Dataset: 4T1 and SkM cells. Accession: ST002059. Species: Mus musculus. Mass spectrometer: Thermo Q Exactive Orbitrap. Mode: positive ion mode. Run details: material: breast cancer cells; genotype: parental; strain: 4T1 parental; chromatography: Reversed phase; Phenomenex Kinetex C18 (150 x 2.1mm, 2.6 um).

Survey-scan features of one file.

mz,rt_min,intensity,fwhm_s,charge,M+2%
81.520,0.16,1.2e6,4,-,-
81.520,0.23,1.2e6,3,-,-
81.520,0.38,1.3e6,3,-,-
81.520,0.45,1.3e6,4,-,-
81.520,0.47,1.1e6,2,-,-
81.520,0.50,1.1e6,3,-,-
73.532,0.58,1.1e6,1,-,-
77.999,0.58,7.5e5,1,-,-
172.956,0.59,2.2e6,2,-,-
81.520,0.59,1.4e6,4,-,-
126.972,0.59,9.3e5,3,-,-
167.999,0.59,7.4e5,3,-,-
174.953,0.59,6.0e5,2,-,-
111.519,0.59,5.0e5,2,-,-
110.020,0.60,3.8e7,2,-,-
182.985,0.60,3.2e7,2,1,4
154.990,0.60,3.2e7,2,1,2
98.512,0.60,3.1e7,2,1,1
113.964,0.60,2.5e7,2,1,2
94.045,0.60,1.9e7,2,1,-
151.035,0.60,1.2e7,2,1,13
141.959,0.60,1.2e7,2,1,1
82.537,0.60,1.2e7,2,1,-
123.040,0.60,9.6e6,2,1,13
145.035,0.60,9.5e6,2,1,6
131.974,0.60,7.9e6,2,1,2
159.969,0.60,6.6e6,2,1,2
143.040,0.60,4.3e6,2,1,-
89.507,0.60,4.3e6,2,-,-
150.014,0.60,3.7e6,2,1,-
173.030,0.60,3.6e6,2,1,-
128.019,0.60,3.2e6,2,1,14
111.020,0.60,3.1e6,2,-,-
110.522,0.60,3.1e6,2,-,-
120.024,0.60,3.0e6,2,1,88
95.044,0.60,2.6e6,2,-,-
109.022,0.60,2.3e6,2,-,-
158.003,0.60,2.1e6,3,1,-
94.545,0.60,2.1e6,2,-,-
180.990,0.60,1.9e6,2,-,-
97.514,0.60,1.8e6,2,-,-
152.995,0.60,1.8e6,2,-,-
99.014,0.60,1.8e6,2,-,-
132.003,0.60,1.6e6,3,-,-
83.536,0.60,1.6e6,2,-,-
83.037,0.60,1.5e6,2,-,-
141.051,0.60,1.4e6,2,1,13
130.008,0.60,1.3e6,3,-,-
164.067,0.60,1.3e6,2,1,13
152.036,0.60,1.3e6,2,1,-
139.988,0.60,1.3e6,2,-,-
100.024,0.60,1.3e6,2,-,-
111.968,0.60,1.2e6,2,-,-
94.547,0.60,1.2e6,2,-,-
112.018,0.60,1.2e6,2,-,-
138.995,0.60,1.1e6,2,-,-
249.939,0.60,1.1e6,2,-,-
148.018,0.60,9.9e5,3,-,-
99.512,0.60,9.8e5,2,-,-
124.041,0.60,9.5e5,2,-,-
137.988,0.60,8.7e5,2,-,-
82.014,0.60,8.0e5,2,1,13
83.039,0.60,7.3e5,2,-,-
196.017,0.60,7.3e5,2,-,-
328.915,0.60,7.2e5,2,-,-
102.013,0.60,7.2e5,2,-,-
287.888,0.60,7.2e5,2,-,-
73.586,0.60,6.9e5,3,-,-
109.522,0.60,6.8e5,2,-,-
139.963,0.60,6.5e5,2,-,-
98.014,0.60,5.9e5,2,-,-
181.988,0.60,5.8e5,2,-,-
195.993,0.60,5.8e5,3,-,-
155.991,0.60,5.5e5,2,-,-
114.964,0.60,5.0e5,2,-,-
70.013,0.60,4.8e5,8,-,-
99.012,0.60,4.8e5,2,1,-
91.542,0.60,4.6e5,2,-,-
171.034,0.60,4.5e5,3,-,-
186.981,0.60,4.4e5,2,-,-
176.013,0.60,4.4e5,3,-,-
296.965,0.60,4.7e5,2,-,-
129.139,0.61,2.0e6,3,1,-
146.165,0.61,1.4e7,2,1,-
304.894,0.61,2.2e6,1,1,-
236.907,0.61,1.5e6,1,-,-
372.881,0.61,1.1e6,1,-,-
440.869,0.61,1.1e6,1,-,-
272.944,0.61,9.3e5,1,1,-
203.223,0.61,9.1e5,2,1,-
198.957,0.61,7.1e5,1,-,-
508.856,0.61,7.1e5,1,-,-
204.957,0.61,7.1e5,1,-,-
135.003,0.61,6.7e5,2,-,-
288.922,0.61,6.0e5,1,1,-
340.932,0.61,5.9e5,1,-,-
209.946,0.61,5.8e5,2,-,-
576.844,0.61,5.7e5,1,-,-
644.831,0.61,5.7e5,1,-,-
220.934,0.61,5.0e5,1,-,-
408.919,0.61,4.9e5,1,-,-
566.888,0.62,6.6e6,2,1,-
634.876,0.62,5.4e6,2,1,-
702.863,0.62,4.9e6,1,1,-
770.851,0.62,3.4e6,1,1,-
838.838,0.62,2.4e6,1,-,-
185.115,0.62,2.2e6,3,1,-
668.869,0.62,1.6e6,1,-,-
906.826,0.62,1.5e6,1,-,-
600.882,0.62,1.5e6,1,-,-
736.857,0.62,1.3e6,1,-,-
804.844,0.62,8.7e5,1,-,-
226.951,0.62,6.0e7,2,1,1
90.977,0.62,4.9e7,3,1,-
158.964,0.62,2.1e7,2,-,-
362.926,0.62,1.4e7,2,1,2
430.913,0.62,1.1e7,2,1,3
294.939,0.62,1.0e7,2,1,2
498.900,0.62,6.9e6,2,1,-
242.925,0.62,3.4e6,2,1,7
378.900,0.62,1.0e6,2,-,-
310.912,0.62,8.7e5,2,-,-
446.887,0.62,8.7e5,1,-,-
514.875,0.62,5.2e5,1,-,-
582.862,0.62,4.7e5,1,-,-
232.917,0.63,1.1e7,1,-,-
300.905,0.63,1.1e7,1,-,-
368.892,0.63,6.2e6,1,-,-
436.879,0.63,6.1e6,1,-,-
322.887,0.63,3.8e6,1,-,-
254.899,0.63,3.0e6,1,-,-
278.923,0.63,2.4e6,1,-,-
352.876,0.63,2.2e6,1,-,-
262.907,0.63,1.9e6,1,-,-
284.889,0.63,1.9e6,1,-,-
374.858,0.63,1.3e6,1,-,-
186.912,0.63,1.2e6,2,-,-
420.864,0.63,1.2e6,1,-,-
316.879,0.63,7.9e5,1,-,-
248.891,0.63,7.9e5,1,-,-
330.894,0.63,6.7e5,1,-,-
106.950,0.63,6.2e5,2,-,-
174.938,0.63,5.7e5,2,-,-
164.930,0.63,3.2e7,5,-,-
420.884,0.63,2.5e6,1,-,-
488.872,0.63,1.5e6,2,-,-
426.850,0.63,1.4e6,1,-,-
556.859,0.63,1.1e6,1,-,-
494.837,0.63,1.1e6,1,-,-
210.935,0.63,9.7e5,1,-,-
422.881,0.63,7.2e5,1,-,-
624.847,0.63,6.8e5,1,-,-
692.834,0.63,5.6e5,1,-,-
352.897,0.64,3.0e6,1,-,-
284.910,0.64,2.5e6,1,-,-
290.876,0.64,2.5e6,2,-,-
410.856,0.64,1.9e6,1,-,-
358.863,0.64,1.2e6,1,-,-
412.853,0.64,1.2e6,1,-,-
478.843,0.64,1.2e6,1,-,-
244.870,0.64,1.1e6,2,-,-
416.822,0.64,9.5e5,1,-,-
354.894,0.64,9.3e5,2,-,-
312.858,0.64,9.3e5,1,-,-
286.907,0.64,8.2e5,2,-,-
292.873,0.64,8.2e5,2,-,-
484.809,0.64,7.6e5,1,-,-
480.840,0.64,6.8e5,1,-,-
536.802,0.64,6.3e5,2,-,-
234.894,0.64,6.1e5,2,-,-
418.819,0.64,5.7e5,1,-,-
538.799,0.64,5.3e5,1,-,-
216.923,0.64,2.0e7,2,1,31
342.869,0.64,2.4e6,1,-,-
280.092,0.64,1.9e6,2,-,-
232.897,0.64,1.5e6,2,-,-
344.866,0.64,1.5e6,2,-,-
400.827,0.64,1.3e6,2,-,-
402.824,0.64,1.2e6,2,-,-
348.834,0.64,8.6e5,2,-,-
470.811,0.64,7.2e5,1,-,-
468.814,0.64,7.0e5,1,-,-
350.831,0.64,5.4e5,2,-,-
474.780,0.64,4.8e5,1,-,-
206.894,0.65,9.7e6,2,-,-
208.891,0.65,6.3e6,2,-,-
148.935,0.65,5.0e6,2,-,-
274.881,0.65,3.1e6,2,-,-
332.840,0.65,2.2e6,1,-,-
392.795,0.65,2.1e6,1,-,-
334.837,0.65,2.1e6,1,-,-
276.878,0.65,1.9e6,2,-,-
390.798,0.65,1.7e6,1,-,-
150.932,0.65,1.5e6,2,-,-
210.888,0.65,1.1e6,2,-,-
222.868,0.65,1.1e6,2,-,-
394.792,0.65,1.0e6,1,-,-
460.782,0.65,9.0e5,1,-,-
448.757,0.65,8.9e5,1,-,-
452.751,0.65,8.7e5,1,-,-
